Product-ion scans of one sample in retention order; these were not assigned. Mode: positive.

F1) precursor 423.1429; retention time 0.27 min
strong (>30%): 423.1458
medium (5-30%): 363.1285
weak (<5%): 303.1027 405.1405

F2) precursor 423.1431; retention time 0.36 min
strong (>30%): 423.1471
medium (5-30%): 363.1270 405.1374
weak (<5%): 199.0245 243.0842 259.0469 319.0687 337.0831 406.1425

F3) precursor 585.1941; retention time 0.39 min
strong (>30%): 585.1988
medium (5-30%): 405.1373
weak (<5%): 211.0562 220.0585 301.0862 406.1361

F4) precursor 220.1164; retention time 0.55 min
strong (>30%): 119.0340 148.0611
medium (5-30%): 92.0241 121.0507 136.0625 160.0608

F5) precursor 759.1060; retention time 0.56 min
strong (>30%): 121.0648 622.0283
medium (5-30%): 138.0901 623.0294
weak (<5%): 122.0653

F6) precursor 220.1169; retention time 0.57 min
strong (>30%): 119.0351 148.0611
medium (5-30%): 121.0506 136.0612 149.0633 220.1186
weak (<5%): 162.0785

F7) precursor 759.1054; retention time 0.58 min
strong (>30%): 121.0649 622.0283
medium (5-30%): 138.0905 623.0368
weak (<5%): 122.0695

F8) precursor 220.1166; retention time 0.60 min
strong (>30%): 119.0349 148.0610
medium (5-30%): 121.0499 136.0607 149.0649 160.0623 220.1205

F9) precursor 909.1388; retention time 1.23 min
strong (>30%): 288.1229
medium (5-30%): 270.1080 289.1336 290.1358 291.1414 622.0250

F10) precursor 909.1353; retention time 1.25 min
strong (>30%): 288.1235
medium (5-30%): 270.1112 289.1257 290.1367

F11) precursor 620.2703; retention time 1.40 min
strong (>30%): 477.9911 540.0056 558.0151
medium (5-30%): 331.9529 351.9602 393.9706 413.9742 415.9723 455.9871 475.9943 478.9919 541.0081
weak (<5%): 353.9518 457.9866 559.0191

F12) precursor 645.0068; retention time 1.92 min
strong (>30%): 643.2415
medium (5-30%): 419.2391 423.1393 463.1786
weak (<5%): 643.0411

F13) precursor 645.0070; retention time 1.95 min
strong (>30%): 643.2393

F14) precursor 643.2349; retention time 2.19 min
strong (>30%): 643.2410
medium (5-30%): 330.6093 353.0546
weak (<5%): 330.1026

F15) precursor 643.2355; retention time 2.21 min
strong (>30%): 643.2433
medium (5-30%): 330.1071
weak (<5%): 321.1038 331.1103 353.0552 569.0120 602.0175

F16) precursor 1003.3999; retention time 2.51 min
strong (>30%): 143.0699 185.0800 203.0914 221.1013
medium (5-30%): 97.0279 144.0697 145.0493 173.0809 204.0944 222.1035 279.1413 325.1148 383.1558 441.2038
weak (<5%): 117.0542 127.0783 163.0582 384.1608 442.1938

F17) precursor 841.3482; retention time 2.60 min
strong (>30%): 143.0699 203.0906 221.1032
medium (5-30%): 85.0284 97.0283 103.0410 111.0433 117.0529 127.0392 145.0490 173.0838 185.0818 204.0916
weak (<5%): 131.0683 155.0683 213.1054 279.1538

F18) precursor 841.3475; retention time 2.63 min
strong (>30%): 143.0700 203.0908 221.1004
medium (5-30%): 85.0289 97.0284 117.0566 127.0382 144.0712 145.0487 173.0821 185.0811 243.1246
weak (<5%): 117.0922 186.0833 204.0974

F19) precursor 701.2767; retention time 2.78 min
strong (>30%): 701.2867
medium (5-30%): 602.0258 644.0132
weak (<5%): 84.0806 86.0938 116.0701 243.0820 301.0685 329.1150 349.9803 430.9848 441.1935 474.5278 518.0099 641.2527 698.2828

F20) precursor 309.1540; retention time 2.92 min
strong (>30%): 181.0497 225.0748 275.0908
medium (5-30%): 129.0264 151.0387 153.0543 168.0484 173.0507 188.0520 226.0794 231.0646 242.0549 260.0678 276.0939 280.1220
weak (<5%): 169.0481 182.0530 232.0681

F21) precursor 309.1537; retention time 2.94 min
strong (>30%): 181.0487 225.0748 275.0910
medium (5-30%): 104.1056 129.0257 151.0391 173.0517 226.0814 231.0664 260.0666 276.0928 280.1213
weak (<5%): 169.0490 198.0620 232.0714

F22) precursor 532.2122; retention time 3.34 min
strong (>30%): 473.1429
medium (5-30%): 231.0654 260.0710 275.0917 293.0811 297.1082 298.1129 325.1109 342.1082 357.1326 474.1460 475.1488 532.2128

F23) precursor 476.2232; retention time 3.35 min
strong (>30%): 89.0592 221.0814 222.0878 228.9774
medium (5-30%): 72.0795

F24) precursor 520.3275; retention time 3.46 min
strong (>30%): 89.0592 133.0859 177.1104
medium (5-30%): 87.0446 90.0630 134.0870 221.1286 327.0847 503.3041

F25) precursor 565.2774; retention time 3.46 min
strong (>30%): 565.2844
weak (<5%): 435.5089

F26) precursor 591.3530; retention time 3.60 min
strong (>30%): 89.0594 133.0857
medium (5-30%): 87.0443 90.0628 134.0916 177.1112 221.1329 366.9566
weak (<5%): 136.0791 309.1834

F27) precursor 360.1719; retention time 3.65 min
strong (>30%): 147.0522 183.0803 360.1762

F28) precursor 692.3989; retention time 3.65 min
strong (>30%): 89.0590 111.0424 133.0849 155.0705 177.1111

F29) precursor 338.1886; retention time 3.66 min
strong (>30%): 89.0593 233.0693 277.0939 315.1554
medium (5-30%): 82.9461 111.0408 120.0554 120.0816 128.0429 133.0854 174.0731 196.0852 209.0445 218.0942 251.0848 321.1233

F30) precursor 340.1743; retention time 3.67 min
strong (>30%): 111.0412 337.6699 338.1671

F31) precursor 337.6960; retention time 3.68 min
strong (>30%): 89.0598 97.0644 177.1051 227.1066 277.0992 277.1253 295.1920 315.1519 321.1268

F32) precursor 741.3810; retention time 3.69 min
strong (>30%): 741.3873
weak (<5%): 99.0447

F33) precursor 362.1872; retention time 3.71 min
strong (>30%): 362.1910
medium (5-30%): 89.0603 133.0853 144.0760 233.0703 359.6883 360.1837
weak (<5%): 84.0770 120.0800 131.0681 177.1116 217.8545 218.1037 277.0965 285.0755 337.1701 359.2237

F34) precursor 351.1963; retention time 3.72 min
strong (>30%): 89.0592 133.0851 177.1089
medium (5-30%): 84.0810 90.0616 113.0607 122.0598 144.0757 157.1300 166.0909 196.0974 214.1079 261.1404 288.0913 293.1324 320.7218 347.1744

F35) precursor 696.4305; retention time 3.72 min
strong (>30%): 89.0594 133.0854 177.1113
medium (5-30%): 87.0438 90.0637 131.0699 134.0879 159.0936 679.4150 680.4068 696.4381
weak (<5%): 113.0611 178.1150 221.1365

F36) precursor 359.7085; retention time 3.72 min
strong (>30%): 89.0601 133.0857 144.0763 177.1107 233.0659 251.0882 262.1274 337.1686
medium (5-30%): 87.0455 111.0416 139.0528 173.1284 196.0859 224.8176 227.0988 240.1083 259.0882 271.1279 277.0963 306.1541 321.1237 338.1723

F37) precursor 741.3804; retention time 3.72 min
strong (>30%): 741.3886
weak (<5%): 408.1815 417.7783 537.0214

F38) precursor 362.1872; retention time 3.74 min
strong (>30%): 362.1920
medium (5-30%): 89.0605 114.0568 161.0603 177.1128 337.6878 359.6906

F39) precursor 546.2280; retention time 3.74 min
strong (>30%): 333.0965 487.1595 488.1652
medium (5-30%): 103.0389 225.0738 334.0964 383.1121 411.1065 546.2336
weak (<5%): 356.1270 412.1107 427.1432 489.1632

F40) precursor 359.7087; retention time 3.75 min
strong (>30%): 89.0611 109.0661 133.0831 277.0999 293.1345 302.9630 337.6703

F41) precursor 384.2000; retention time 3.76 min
strong (>30%): 384.2045
medium (5-30%): 89.0592 133.0852 381.6977
weak (<5%): 73.0662 111.0400 122.0625 144.0769 166.0945 177.1104 209.0768 270.7984 281.0834 347.1726 359.6757 382.1989 382.6911

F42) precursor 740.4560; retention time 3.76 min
strong (>30%): 89.0596 133.0844 177.1116 723.4322 740.4658
medium (5-30%): 87.0434 90.0606 131.0690 134.0861 175.0984 178.1159 219.1209 221.1361 265.1640 309.1866 459.2769 724.4374
weak (<5%): 441.2736 679.4033

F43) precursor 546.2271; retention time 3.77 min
strong (>30%): 487.1576
medium (5-30%): 86.0973 103.0393 116.0695 146.0796 193.0826 225.0720 227.1394 259.1686 263.0550 333.0918 334.0976 411.1103 412.1036 488.1600 489.1705

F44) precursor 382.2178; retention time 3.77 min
strong (>30%): 89.0597 133.0859 144.0760 166.0894 177.1111 233.0691 321.1224 359.1815 359.6768
medium (5-30%): 67.0150 87.0441 134.0898 196.0863 218.0999 221.1411 249.1194 251.0772 262.1218 303.9013 361.1714 365.1415 366.1540

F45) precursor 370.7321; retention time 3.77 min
strong (>30%): 89.0591 133.0851 177.1123
medium (5-30%): 73.0275 80.0531 90.0623 102.0656 131.0713 135.0841 146.0922 153.0517 166.0921 221.1360 297.9954 308.9796

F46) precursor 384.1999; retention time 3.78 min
strong (>30%): 384.2037
medium (5-30%): 89.0599 133.0843
weak (<5%): 166.0909 174.0785 177.1128 189.0428 221.0954 221.1372 233.0759 240.1136 359.1800 359.6766 381.1968 381.6924 382.1927

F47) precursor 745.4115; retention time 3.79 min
strong (>30%): 745.4196
weak (<5%): 132.9895 133.0856 177.1096 551.6622 740.6630

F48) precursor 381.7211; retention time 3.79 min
strong (>30%): 89.0597 133.0865
medium (5-30%): 111.0434 115.9569 124.0811 144.0751 155.0681 170.0552 218.0968 221.1338 277.0905 321.1266 359.1945 359.6880

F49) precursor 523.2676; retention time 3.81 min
strong (>30%): 523.2725
medium (5-30%): 520.2629 520.7697
weak (<5%): 120.0780 133.0887 166.0890 183.1006 217.1047 287.1510 297.1307 329.1546 349.1822 521.2319 521.2682 521.7629

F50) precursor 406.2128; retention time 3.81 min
strong (>30%): 406.2170
medium (5-30%): 89.0603 133.0863
weak (<5%): 78.0388 100.0506 111.0436 117.0916 131.0702 134.0862 144.0761 155.0701 166.0925 177.1121 207.1080 221.1380 301.0891 393.2101 403.2108 403.7111 404.2144

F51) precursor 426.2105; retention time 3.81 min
strong (>30%): 426.2138
weak (<5%): 133.0812 234.1234 338.9490 391.2040 393.2130 424.2066

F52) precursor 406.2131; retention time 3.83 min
strong (>30%): 406.2164
medium (5-30%): 89.0597 133.0847 403.7107
weak (<5%): 87.0424 131.0727 144.0749 166.0905 177.1111 196.0923 233.0684 240.1138 262.1251 322.1299 375.1990 381.2004 381.6982 382.2002 403.2055 404.2094 404.7098

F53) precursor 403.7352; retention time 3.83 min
strong (>30%): 89.0599 133.0849 177.1132 381.1947
medium (5-30%): 109.0643 144.0772 155.0737 166.0888 188.1030 218.0975 221.1405 230.1028 249.1194 253.0713 262.1211 277.1014 284.1421 321.1227 381.6987 392.1951

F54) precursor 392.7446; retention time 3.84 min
strong (>30%): 89.0590 133.0857 144.0770 177.1134
medium (5-30%): 73.0285 80.0564 102.0686 120.0807 124.0788 146.0965 221.1377 271.1184 272.1303 331.1747 375.2012 391.1989

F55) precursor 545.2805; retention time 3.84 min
strong (>30%): 545.2861
medium (5-30%): 133.0880 542.2758 542.7765
weak (<5%): 87.0442 89.0590 95.0477 151.1034 177.1138 261.1359 266.1332 305.1574 311.9983 393.2116 481.2647

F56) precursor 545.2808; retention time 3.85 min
strong (>30%): 545.2853
medium (5-30%): 133.0858 542.2769 542.7841
weak (<5%): 89.0608 137.0591 155.0704 155.1220 173.0799 199.0947 217.1040 247.1447 261.1376 305.1584 331.1325 437.2329 543.2231 543.2789

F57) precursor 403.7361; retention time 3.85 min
strong (>30%): 89.0593 133.0855 177.1149
medium (5-30%): 80.0537 102.0678 124.0801 166.1007 178.1121 261.0994 327.1626 369.1118 381.1964

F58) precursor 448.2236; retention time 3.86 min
strong (>30%): 448.2248
medium (5-30%): 89.0608 445.7161
weak (<5%): 69.0328 111.0440 133.0842 233.0719 293.1371 391.1956 393.2070 435.2243

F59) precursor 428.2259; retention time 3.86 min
strong (>30%): 428.2299
medium (5-30%): 425.7252
weak (<5%): 89.0590 133.0853 144.0770 166.0902 177.1110 188.1007 221.1382 425.2210 426.2240 426.7257

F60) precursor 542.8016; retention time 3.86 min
strong (>30%): 89.0604 133.0854 173.0742
medium (5-30%): 159.0992 177.1099 305.1543 327.1934 393.2051 435.1743

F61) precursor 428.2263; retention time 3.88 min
strong (>30%): 428.2303
medium (5-30%): 89.0592 133.0857 425.7211
weak (<5%): 144.0767 166.0891 177.1132 188.1017 221.1425 403.2103 403.7124 425.2211 426.2251

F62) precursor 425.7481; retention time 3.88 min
strong (>30%): 89.0593 133.0852 144.0766 177.1119 180.1021
medium (5-30%): 87.0438 90.0637 102.0670 122.0628 124.0787 166.0896 175.0941 188.1017 221.1357 243.1214 254.1444 262.1250 265.1597 303.1717 331.1815 403.2098 403.7033

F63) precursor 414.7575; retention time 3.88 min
strong (>30%): 89.0598 133.0852 177.1117
medium (5-30%): 73.0294 102.0675 122.0630 124.0799 131.0674 134.0893 144.0760 155.0980 166.0882 188.1017 221.1353 281.1336 413.2073
weak (<5%): 80.0541 132.9584

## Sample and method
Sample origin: Homo sapiens
Mass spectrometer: maXis
Study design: Stool and serum metabolomes of patients with inflammatory bowel disease (Crohn's disease, ulcerative colitis) and healthy controls were profiled by untargeted LC-MS/MS. The design compares disease groups and sample types to find molecular signatures of Crohn's disease location and severity.
Clinical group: Crohn's disease
Material: feces
Project: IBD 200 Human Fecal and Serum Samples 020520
